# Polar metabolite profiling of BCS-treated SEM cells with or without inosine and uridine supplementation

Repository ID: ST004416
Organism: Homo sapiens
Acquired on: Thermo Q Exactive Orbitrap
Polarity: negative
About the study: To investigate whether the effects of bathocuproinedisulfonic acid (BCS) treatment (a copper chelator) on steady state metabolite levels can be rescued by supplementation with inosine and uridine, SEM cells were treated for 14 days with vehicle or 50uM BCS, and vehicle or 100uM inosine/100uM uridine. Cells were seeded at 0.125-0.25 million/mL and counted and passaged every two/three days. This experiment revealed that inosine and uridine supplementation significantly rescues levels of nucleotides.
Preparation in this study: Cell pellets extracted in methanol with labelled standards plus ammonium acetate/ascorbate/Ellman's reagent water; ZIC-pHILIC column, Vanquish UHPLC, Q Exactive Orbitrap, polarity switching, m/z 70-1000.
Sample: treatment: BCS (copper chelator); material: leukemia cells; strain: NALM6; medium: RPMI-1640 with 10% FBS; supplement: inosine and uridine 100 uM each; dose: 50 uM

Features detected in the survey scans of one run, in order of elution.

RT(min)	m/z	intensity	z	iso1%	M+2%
13.12	663.116	1.4e5	-	-	-
13.12	425.038	1.4e5	-	-	-
13.12	685.098	7.2e4	-	-	-
13.12	386.008	5.2e4	-	-	-
13.12	555.066	4.8e4	-	-	-
13.12	487.073	4.8e4	-	-	-
13.12	328.048	4.4e4	-	-	-
13.12	399.041	3.3e4	-	-	-
13.12	166.052	3.3e4	-	-	-
13.14	257.030	2.8e5	-	-	-
13.14	373.041	2.6e5	-	-	-
13.14	424.036	1.5e5	-	-	-
13.14	440.010	1.5e5	-	-	-
13.14	209.010	1.4e5	-	-	-
13.14	539.069	1.2e5	-	-	-
13.14	387.057	9.3e4	-	-	-
13.14	461.993	8.2e4	-	-	-
13.14	523.075	8.0e4	-	-	-
13.14	196.062	8.0e4	-	-	-
13.14	505.064	6.0e4	-	-	-
13.14	367.040	5.7e4	-	-	-
13.14	119.036	5.2e4	-	-	-
13.14	437.057	4.3e4	-	-	-
13.14	211.002	3.0e4	-	-	-
13.16	342.044	6.1e5	1	13	12
13.16	502.013	1.0e5	-	-	-
13.16	635.093	9.2e4	-	-	-
13.16	570.998	7.9e4	-	-	-
13.16	358.018	6.3e4	-	-	-
13.16	716.037	6.1e4	-	-	-
13.16	277.020	5.8e4	-	-	-
13.16	546.975	4.5e4	-	-	-
13.16	353.036	4.4e4	-	-	-
13.16	293.997	4.0e4	-	-	-
13.16	415.052	3.5e4	-	-	-
13.16	289.057	3.3e4	-	-	-
13.18	419.047	5.6e5	1	18	-
13.18	479.068	1.7e5	-	-	-
13.18	179.000	9.4e4	-	-	-
13.18	92.027	4.2e4	-	-	-
13.18	375.057	4.1e4	-	-	-
13.18	213.079	3.6e4	-	-	-
13.20	89.024	9.3e5	-	-	-
13.20	151.982	1.0e5	-	-	-
13.20	239.020	8.4e4	-	-	-
13.20	467.049	6.2e4	-	-	-
13.20	128.529	5.5e4	-	-	-
13.20	495.080	5.2e4	-	-	-
13.20	210.034	4.9e4	-	-	-
13.20	395.046	4.5e4	-	-	-
13.20	355.052	4.3e4	-	-	-
13.20	584.092	4.2e4	-	-	-
13.20	150.021	3.9e4	-	-	-
13.22	435.078	2.8e5	-	-	-
13.22	235.046	5.1e4	-	-	-
13.22	305.015	4.4e4	-	-	-
13.22	281.015	3.4e4	-	-	-
13.24	294.993	1.4e5	-	-	-
13.24	335.062	9.2e4	-	-	-
13.24	715.944	6.9e4	-	-	-
13.24	346.042	4.4e4	-	-	-
13.24	323.026	3.7e4	-	-	-
13.24	477.052	3.5e4	-	-	-
13.24	183.031	2.8e4	-	-	-
13.26	390.981	1.8e5	-	-	-
13.26	187.959	1.8e5	-	-	-
13.26	533.078	7.9e4	-	-	-
13.26	189.956	5.8e4	-	-	-
13.26	258.008	4.8e4	-	-	-
13.26	421.063	4.3e4	-	-	-
13.26	95.014	3.9e4	-	-	-
13.26	219.042	3.7e4	-	-	-
13.26	398.967	3.7e4	-	-	-
13.26	140.000	3.3e4	-	-	-
13.26	275.005	3.2e4	-	-	-
13.28	231.948	1.3e6	1	8	37
13.28	89.024	7.9e5	-	-	-
13.28	321.047	2.2e5	1	16	-
13.28	329.846	5.2e4	-	-	-
13.28	480.071	3.5e4	-	-	-
13.28	274.057	3.3e4	-	-	-
13.30	275.041	1.2e6	1	11	-
13.30	313.004	4.8e5	-	-	-
13.30	227.021	2.5e5	1	14	-
13.30	215.020	6.8e4	-	-	-
13.30	318.047	5.8e4	-	-	-
13.30	398.017	4.8e4	-	-	-
13.30	229.987	4.8e4	-	-	-
13.30	166.045	4.7e4	-	-	-
13.30	194.047	3.6e4	-	-	-
13.30	219.015	3.2e4	-	-	-
13.32	197.010	2.0e5	-	-	-
13.32	175.018	8.6e4	-	-	-
13.32	181.015	8.1e4	-	-	-
13.32	394.938	7.5e4	-	-	-
13.32	436.081	5.3e4	-	-	-
13.32	193.025	5.0e4	-	-	-
13.32	336.327	4.9e4	-	-	-
13.32	221.083	4.1e4	-	-	-
13.32	391.982	3.4e4	-	-	-
13.32	164.029	3.0e4	-	-	-
13.32	207.031	2.9e4	-	-	-
13.34	431.047	9.3e4	-	-	-
13.34	197.979	6.2e4	-	-	-
13.34	371.974	4.0e4	-	-	-
13.36	433.062	1.2e5	-	-	-
13.36	331.844	6.3e4	-	-	-
13.36	143.036	4.2e4	-	-	-
13.36	516.947	3.3e4	-	-	-
13.36	276.016	2.9e4	-	-	-
13.38	273.062	1.1e5	-	-	-
13.38	291.072	9.3e4	-	-	-
13.38	186.989	3.6e4	-	-	-
13.38	127.053	3.4e4	-	-	-
13.40	145.100	2.9e5	-	-	-
13.40	153.114	1.5e5	-	-	-
13.40	150.003	3.6e4	-	-	-
13.40	341.073	2.9e4	-	-	-
13.42	188.940	6.3e4	-	-	-
13.42	206.047	3.9e4	-	-	-
13.42	351.057	3.8e4	-	-	-
13.42	180.031	3.1e4	-	-	-
13.44	128.037	1.5e6	-	-	-
13.44	312.008	1.4e5	-	-	-
13.44	385.042	6.4e4	-	-	-
13.44	389.985	5.7e4	-	-	-
13.46	359.026	1.5e5	-	-	-
13.46	135.021	3.6e4	-	-	-
13.46	124.018	3.6e4	-	-	-
13.46	201.005	3.3e4	-	-	-
13.46	184.026	2.7e4	-	-	-
13.48	393.031	9.5e4	-	-	-
13.48	210.973	8.6e4	-	-	-
13.48	130.016	3.8e4	-	-	-
13.48	175.087	3.7e4	-	-	-
13.48	345.047	3.2e4	-	-	-
13.48	211.019	3.1e4	-	-	-
13.50	377.036	6.0e4	-	-	-
13.50	269.030	4.6e4	-	-	-
13.50	220.147	3.1e4	-	-	-
13.50	504.930	3.0e4	-	-	-
13.50	268.046	2.9e4	-	-	-
13.52	428.933	4.0e4	-	-	-
13.52	182.994	3.6e4	-	-	-
13.52	218.945	3.5e4	-	-	-
13.52	401.057	3.5e4	-	-	-
13.54	331.031	4.8e5	1	17	-
13.54	287.041	9.1e4	-	-	-
13.54	197.979	5.7e4	-	-	-
13.54	320.896	5.3e4	-	-	-
13.54	311.004	4.7e4	-	-	-
13.54	116.008	2.8e4	-	-	-
13.56	228.932	6.0e4	-	-	-
13.56	242.961	3.8e4	-	-	-
13.56	194.928	3.8e4	-	-	-
13.56	124.005	3.4e4	-	-	-
13.56	337.060	3.1e4	-	-	-
13.56	180.959	2.9e4	-	-	-
13.56	166.958	2.9e4	-	-	-
13.56	203.057	2.8e4	-	-	-
13.58	259.009	3.5e5	1	11	-
13.58	220.937	5.1e4	-	-	-
13.58	479.049	4.3e4	-	-	-
13.58	124.009	4.1e4	-	-	-
13.58	194.047	4.1e4	-	-	-
13.60	298.914	6.0e4	-	-	-
13.60	394.944	5.4e4	-	-	-
13.60	178.052	3.1e4	-	-	-
13.60	269.212	2.5e4	-	-	-
13.62	273.025	2.9e5	1	14	-
13.62	336.057	2.3e5	-	-	-
13.62	315.000	7.4e4	-	-	-
13.62	224.907	4.2e4	-	-	-
13.62	140.967	3.7e4	-	-	-
13.64	370.042	6.1e4	-	-	-
13.64	278.999	6.0e4	-	-	-
13.64	134.867	3.9e4	-	-	-
13.64	424.054	3.6e4	-	-	-
13.64	391.052	3.1e4	-	-	-
13.66	89.024	8.5e5	-	-	-
13.66	380.047	9.4e4	-	-	-
13.66	158.936	7.4e4	-	-	-
13.66	132.869	7.2e4	-	-	-
13.66	197.997	6.1e4	-	-	-
13.66	394.986	6.1e4	-	-	-
13.66	231.051	5.7e4	-	-	-
13.66	395.046	5.2e4	-	-	-
13.66	204.914	4.1e4	-	-	-
13.66	210.993	3.5e4	-	-	-
13.68	445.062	3.6e4	-	-	-
13.68	547.074	3.1e4	-	-	-
13.70	347.008	4.7e4	-	-	-
13.70	280.983	3.0e4	-	-	-
13.72	347.004	6.4e4	-	-	-
13.72	187.062	3.8e4	-	-	-
13.72	135.058	3.0e4	-	-	-
13.74	285.025	4.2e5	1	13	-
13.74	317.015	1.5e5	-	-	-
13.76	541.067	9.9e4	-	-	-
13.76	284.041	8.1e4	-	-	-
13.76	369.008	7.1e4	-	-	-
13.76	229.036	4.5e4	-	-	-
13.76	463.072	4.1e4	-	-	-
13.76	85.004	3.8e4	-	-	-
13.76	225.004	3.4e4	-	-	-
13.78	131.084	6.1e5	-	-	-
13.78	140.984	4.7e4	-	-	-
13.78	207.015	4.5e4	-	-	-
13.78	379.052	3.5e4	-	-	-
13.80	271.009	1.3e5	-	-	-
13.80	335.008	1.2e5	-	-	-
13.80	271.473	4.9e4	-	-	-
13.80	265.148	3.3e4	-	-	-
13.80	403.032	3.2e4	-	-	-
13.80	401.057	3.0e4	-	-	-
13.80	111.029	2.9e4	-	-	-
13.82	319.013	2.0e5	-	-	-
13.82	394.986	6.4e4	-	-	-
13.82	197.997	6.3e4	-	-	-
13.82	531.975	3.5e4	-	-	-
13.82	94.984	3.0e4	-	-	-
13.82	542.071	2.8e4	-	-	-
13.82	269.212	2.6e4	-	-	-
13.82	126.906	2.6e4	-	-	-
13.84	333.046	2.5e5	-	-	-
13.84	175.034	9.6e4	-	-	-
13.84	164.029	3.6e4	-	-	-
13.84	164.985	3.6e4	-	-	-
13.84	504.930	3.0e4	-	-	-
13.84	173.083	2.8e4	-	-	-
13.84	207.030	2.8e4	-	-	-
13.84	165.032	2.8e4	-	-	-
13.84	220.147	2.7e4	-	-	-
13.86	80.965	5.9e5	-	-	-
13.86	396.970	1.3e5	-	-	-
13.86	505.977	4.5e4	-	-	-
13.86	211.002	3.1e4	-	-	-
13.86	99.056	3.1e4	-	-	-
13.86	138.003	2.7e4	-	-	-
13.87	89.024	8.3e5	-	-	-
13.87	197.997	6.1e4	-	-	-
13.87	334.998	4.6e4	-	-	-
13.87	184.980	3.6e4	-	-	-
13.87	243.015	3.3e4	-	-	-
13.87	387.057	3.2e4	-	-	-
13.87	206.047	3.1e4	-	-	-
13.87	426.022	3.1e4	-	-	-
13.89	138.021	6.2e5	-	-	-
13.89	315.036	9.6e4	-	-	-
13.89	159.067	4.2e4	-	-	-
13.89	166.052	4.0e4	-	-	-
13.89	359.062	3.5e4	-	-	-
13.89	231.015	3.2e4	-	-	-
13.89	185.156	3.1e4	-	-	-
13.89	289.028	2.6e4	-	-	-
13.91	178.061	2.4e5	-	-	-
13.91	293.063	5.9e4	-	-	-
13.91	213.085	4.8e4	-	-	-
13.91	171.989	4.3e4	-	-	-
13.91	329.015	3.8e4	-	-	-
13.91	252.486	3.8e4	-	-	-
13.91	175.036	3.7e4	-	-	-
13.91	235.122	2.8e4	-	-	-
13.93	128.037	1.6e6	-	-	-
13.93	254.015	1.2e5	-	-	-
13.93	175.033	8.4e4	-	-	-
13.93	173.111	6.4e4	-	-	-
13.93	188.021	5.9e4	-	-	-
13.93	222.982	3.7e4	-	-	-
13.93	236.005	3.6e4	-	-	-
13.93	253.077	3.3e4	-	-	-
13.93	169.027	2.9e4	-	-	-
13.95	228.994	1.6e5	-	-	-
13.95	206.031	4.6e4	-	-	-
13.95	104.036	3.9e4	-	-	-
13.95	196.090	3.5e4	-	-	-
13.95	222.041	3.1e4	-	-	-
13.95	139.053	2.8e4	-	-	-
13.97	80.965	5.5e5	-	-	-
13.97	174.103	1.4e5	-	-	-
13.97	521.327	1.1e5	-	-	-
13.97	391.180	1.0e5	-	-	-
13.97	175.019	8.9e4	-	-	-
13.97	197.978	5.8e4	-	-	-
13.97	253.002	5.6e4	-	-	-
13.97	174.964	5.1e4	-	-	-
13.97	251.053	3.8e4	-	-	-
13.97	330.980	3.6e4	-	-	-
13.97	385.172	3.4e4	-	-	-
13.97	341.072	3.2e4	-	-	-
13.99	87.009	5.8e5	-	-	-
13.99	235.079	1.8e5	-	-	-
13.99	293.053	1.4e5	-	-	-
13.99	196.977	5.6e4	-	-	-
13.99	94.030	5.4e4	-	-	-
13.99	239.140	4.3e4	-	-	-
13.99	184.026	3.5e4	-	-	-
13.99	228.000	3.3e4	-	-	-
13.99	92.027	3.2e4	-	-	-
14.01	156.079	2.4e5	-	-	-
14.01	138.095	2.0e5	-	-	-
14.01	347.216	1.2e5	-	-	-
14.01	531.335	3.4e4	-	-	-
14.01	371.062	3.4e4	-	-	-
14.01	695.442	3.0e4	-	-	-
14.01	271.081	3.0e4	-	-	-
14.01	243.180	2.8e4	-	-	-
14.01	223.997	2.8e4	-	-	-
14.01	228.161	2.7e4	-	-	-
14.01	265.148	2.6e4	-	-	-
14.03	183.114	1.1e6	-	-	-
14.03	195.087	5.9e5	-	-	-
14.03	369.198	4.3e5	1	12	-
14.03	173.098	6.5e4	-	-	-
14.03	211.061	6.0e4	-	-	-
14.03	231.063	5.1e4	-	-	-
14.03	182.110	4.2e4	-	-	-
14.03	569.077	4.1e4	-	-	-
14.03	186.114	3.2e4	-	-	-
14.03	149.037	3.1e4	-	-	-
14.03	363.996	2.7e4	-	-	-
14.05	208.987	8.8e4	-	-	-
14.05	562.971	7.9e4	-	-	-
14.05	356.976	5.2e4	-	-	-
14.05	398.957	4.0e4	-	-	-
14.05	118.024	3.2e4	-	-	-
14.05	334.050	3.2e4	-	-	-
14.05	258.007	2.7e4	-	-	-
14.07	379.206	8.8e4	-	-	-
14.07	197.997	5.7e4	-	-	-
14.07	146.026	3.8e4	-	-	-
14.07	355.054	3.3e4	-	-	-
14.07	204.031	2.6e4	-	-	-
14.09	173.046	4.6e4	-	-	-
14.09	565.292	4.2e4	-	-	-
14.09	100.012	3.4e4	-	-	-
14.09	317.025	3.3e4	-	-	-
14.09	210.984	3.0e4	-	-	-
14.11	134.896	9.3e4	-	-	-
14.11	221.082	3.3e4	-	-	-
14.11	211.019	2.9e4	-	-	-
14.13	89.024	8.9e5	-	-	-
14.13	442.932	1.6e5	-	-	-
14.13	205.095	6.2e4	-	-	-
14.13	194.047	3.8e4	-	-	-
14.13	155.948	3.5e4	-	-	-
14.13	403.052	3.4e4	-	-	-
14.13	371.462	2.7e4	-	-	-
14.13	185.119	2.7e4	-	-	-
14.15	207.015	4.0e4	-	-	-
14.15	465.052	3.6e4	-	-	-
14.15	263.041	3.2e4	-	-	-
14.15	195.031	2.6e4	-	-	-
14.17	301.050	7.5e4	-	-	-
14.17	173.113	4.4e4	-	-	-
14.17	157.052	3.4e4	-	-	-
14.17	150.003	3.3e4	-	-	-
14.17	156.003	2.8e4	-	-	-
14.19	226.997	4.3e5	1	9	-
14.19	259.046	2.5e5	-	-	-
14.19	537.978	5.2e4	-	-	-
14.19	165.032	2.9e4	-	-	-
14.21	277.056	2.7e5	1	16	-
14.21	149.010	6.6e4	-	-	-
14.21	117.930	6.4e4	-	-	-
14.21	199.026	2.8e4	-	-	-
14.23	254.982	9.6e5	1	7	5
14.23	273.942	4.5e4	-	-	-
14.23	270.976	3.1e4	-	-	-
14.23	428.933	2.6e4	-	-	-
14.25	128.037	1.5e6	-	-	-
14.25	127.005	6.9e5	-	-	-
14.25	165.068	3.1e4	-	-	-
14.25	91.040	2.6e4	-	-	-
14.27	89.024	8.3e5	-	-	-
14.27	112.939	4.6e4	-	-	-
14.27	190.984	3.5e4	-	-	-
14.27	159.067	3.3e4	-	-	-
14.27	135.046	3.2e4	-	-	-
14.27	155.011	2.6e4	-	-	-
14.27	222.041	2.6e4	-	-	-
14.29	116.930	4.2e5	-	-	-
14.29	119.000	2.8e5	-	-	-
14.29	136.893	3.8e4	-	-	-
14.29	456.024	3.6e4	-	-	-
14.29	286.912	3.1e4	-	-	-
14.29	213.041	3.0e4	-	-	-
14.29	361.041	2.8e4	-	-	-
14.29	152.048	2.6e4	-	-	-
14.31	252.966	3.5e4	-	-	-
14.31	375.038	3.0e4	-	-	-
14.31	243.180	2.9e4	-	-	-
14.31	229.036	2.8e4	-	-	-
14.31	185.970	2.7e4	-	-	-
14.33	127.005	6.5e5	-	-	-
14.33	334.998	3.6e4	-	-	-
14.33	135.058	3.3e4	-	-	-
14.33	235.122	3.0e4	-	-	-
14.33	222.982	2.9e4	-	-	-
14.35	102.020	3.0e4	-	-	-
